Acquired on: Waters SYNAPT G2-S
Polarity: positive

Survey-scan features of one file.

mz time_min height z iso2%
189.128 6.54 2.3e3 - -
141.070 6.54 2.1e3 - -
335.220 6.54 2.1e3 - -
187.112 6.54 2.1e3 - -
395.239 6.54 1.9e3 - -
533.234 6.54 1.9e3 - -
232.996 6.54 1.9e3 - -
246.153 6.54 1.9e3 - -
163.113 6.54 1.8e3 - -
467.188 6.54 1.8e3 - -
249.112 6.54 1.6e3 - -
173.097 6.54 1.6e3 - -
333.167 6.54 1.5e3 - -
401.212 6.54 1.3e3 - -
243.139 6.54 1.2e3 - -
295.227 6.54 1.0e3 - -
247.169 6.60 3.7e3 - -
297.183 6.60 3.4e3 - -
261.147 6.60 3.1e3 - -
277.216 6.60 3.1e3 - -
239.163 6.60 3.0e3 - -
245.153 6.60 2.9e3 - -
265.141 6.60 2.5e3 - -
319.153 6.60 2.2e3 - -
557.295 6.60 1.8e3 - -
251.163 6.60 1.2e3 - -
249.147 6.66 2.6e3 - -
553.258 6.66 2.1e3 - -
175.148 6.66 1.9e3 - -
429.209 6.66 1.7e3 - -
121.065 6.66 1.6e3 - -
536.251 6.66 1.4e3 - -
361.198 6.66 1.1e3 - -
231.174 6.66 9.1e2 - -
147.117 6.75 3.5e3 - -
235.169 6.75 3.0e3 - -
193.122 6.75 2.7e3 - -
635.337 6.75 2.6e3 - -
259.131 6.75 2.5e3 - -
539.281 6.75 2.3e3 - -
307.188 6.75 2.2e3 - -
291.157 6.75 1.7e3 - -
407.204 6.75 1.3e3 - -
309.167 6.75 1.3e3 - -
267.122 6.75 1.1e3 - -
335.184 6.75 1.1e3 - -
373.273 6.81 3.5e3 - -
175.112 6.81 3.1e3 - -
421.219 6.81 2.3e3 - -
561.339 6.81 1.9e3 - -
277.178 6.81 1.9e3 - -
261.184 6.81 1.6e3 - -
521.270 6.89 3.2e3 - -
535.249 6.89 3.0e3 - -
273.184 6.89 2.9e3 - -
495.219 6.89 2.5e3 - -
533.310 6.89 2.2e3 - -
409.219 6.89 2.1e3 - -
326.137 6.89 1.9e3 - -
251.200 6.89 1.8e3 - -
347.184 6.89 1.7e3 - -
425.213 6.89 1.7e3 - -
330.206 6.89 1.6e3 - -
303.195 6.89 1.5e3 - -
477.208 6.89 1.3e3 - -
507.219 6.89 1.3e3 - -
427.231 6.89 1.2e3 - -
439.232 6.89 1.1e3 - -
247.131 6.89 9.3e2 - -
243.210 6.89 9.1e2 - -
391.208 6.95 3.7e3 - -
648.333 6.95 3.6e3 - -
283.242 6.95 2.8e3 - -
537.265 6.95 2.0e3 - -
379.209 6.95 1.2e3 - -
199.148 7.03 3.4e3 - -
305.172 7.03 1.9e3 - -
541.298 7.03 1.3e3 - -
335.220 7.03 1.2e3 - -
232.997 7.03 1.1e3 - -
453.245 7.03 8.8e2 - -
227.180 7.03 8.4e2 - -
305.247 7.03 6.5e2 - -
523.250 7.09 3.1e3 - -
463.192 7.09 3.0e3 - -
303.158 7.09 2.9e3 - -
217.122 7.09 2.6e3 - -
591.350 7.09 1.8e3 - -
459.197 7.09 1.7e3 - -
457.239 7.09 1.3e3 - -
469.239 7.15 2.1e3 - -
166.084 7.15 1.4e3 - -
481.238 7.15 1.3e3 - -
397.309 7.15 1.1e3 - -
467.224 7.23 2.7e3 - -
140.069 7.23 1.8e3 - -
527.317 7.23 1.4e3 - -
377.229 7.23 1.2e3 - -
267.194 7.23 9.8e2 - -
319.225 7.23 8.2e2 - -
468.270 7.29 3.4e3 - -
492.266 7.29 3.2e3 - -
525.302 7.29 7.6e2 - -
497.235 7.29 6.7e2 - -
102.955 7.29 5.6e2 - -
481.276 7.29 4.7e2 - -
283.241 7.37 3.2e3 - -
505.240 7.37 3.1e3 - -
495.256 7.37 2.8e3 - -
346.205 7.37 1.4e3 - -
383.329 7.37 1.1e3 - -
635.376 7.37 1.1e3 - -
517.238 7.37 6.9e2 - -
419.203 7.43 3.7e3 - -
289.177 7.43 3.6e3 - -
557.326 7.43 2.9e3 - -
271.188 7.43 1.8e3 - -
441.185 7.43 1.4e3 - -
507.250 7.43 1.0e3 - -
519.256 7.43 9.0e2 - -
153.067 7.43 4.6e2 - -
407.201 7.43 4.1e2 - -
173.096 7.43 3.1e2 - -
551.280 7.51 2.2e3 - -
507.257 7.51 1.2e3 - -
181.073 7.51 6.4e2 - -
483.292 7.51 6.4e2 - -
405.186 7.51 5.3e2 - -
231.138 7.56 1.5e3 - -
419.166 7.56 1.1e3 - -
171.149 7.56 7.8e2 - -
220.111 7.56 4.6e2 - -
357.204 7.56 4.0e2 - -
287.200 7.62 2.5e3 - -
537.265 7.62 1.4e3 - -
464.278 7.62 8.9e2 - -
263.237 7.62 8.4e2 - -
245.100 7.62 3.3e2 - -
511.284 7.62 3.1e2 - -
209.117 7.70 3.3e3 - -
471.256 7.70 1.3e3 - -
101.964 7.70 3.5e2 - -
505.276 7.76 1.7e3 - -
535.286 7.76 1.1e3 - -
117.960 7.76 9.5e2 - -
507.290 7.76 6.8e2 - -
511.291 7.76 5.0e2 - -
339.290 7.76 4.6e2 - -
215.889 7.76 3.6e2 - -
116.972 7.76 3.5e2 - -
509.307 7.76 3.3e2 - -
287.097 7.76 2.7e2 - -
350.254 7.84 1.7e3 - -
464.286 7.84 8.0e2 - -
351.255 7.84 7.3e2 - -
293.171 7.84 5.1e2 - -
619.309 7.84 3.1e2 - -
463.266 7.84 2.9e2 - -
339.157 7.84 2.4e2 - -
584.316 7.90 1.3e3 - -
109.102 7.90 7.7e2 - -
291.192 7.90 3.9e2 - -
381.225 7.90 3.2e2 - -
108.068 7.90 2.1e2 - -
149.097 7.97 2.4e3 - -
285.203 7.97 2.2e3 - -
305.210 7.97 9.8e2 - -
158.963 7.97 3.7e2 - -
273.096 7.97 3.1e2 - -
311.221 7.97 2.9e2 - -
119.958 7.97 1.6e2 - -
337.234 8.03 1.7e3 - -
100.510 8.03 5.5e2 - -
147.080 8.03 1.8e2 - -
141.984 8.09 2.1e3 - -
307.188 8.09 1.7e3 - -
255.210 8.09 1.1e3 - -
174.090 8.09 6.0e2 - -
110.072 8.09 2.9e2 - -
351.215 8.17 4.5e2 - -
236.166 8.17 3.4e2 - -
261.132 8.17 3.3e2 - -
157.084 8.17 2.6e2 - -
193.131 8.17 2.1e2 - -
104.071 8.17 2.1e2 - -
100.957 8.22 3.2e3 - -
375.215 8.22 1.0e3 - -
249.183 8.22 6.7e2 - -
101.509 8.22 2.5e2 - -
138.981 8.22 2.3e2 - -
115.965 8.30 2.2e3 - -
125.071 8.30 4.7e2 - -
158.097 8.30 3.2e2 - -
221.115 8.30 2.8e2 - -
405.172 8.30 2.7e2 - -
182.962 8.30 2.3e2 - -
307.224 8.30 1.9e2 - -
286.310 8.36 2.2e3 - -
271.187 8.36 7.1e2 - -
436.344 8.36 6.7e2 - -
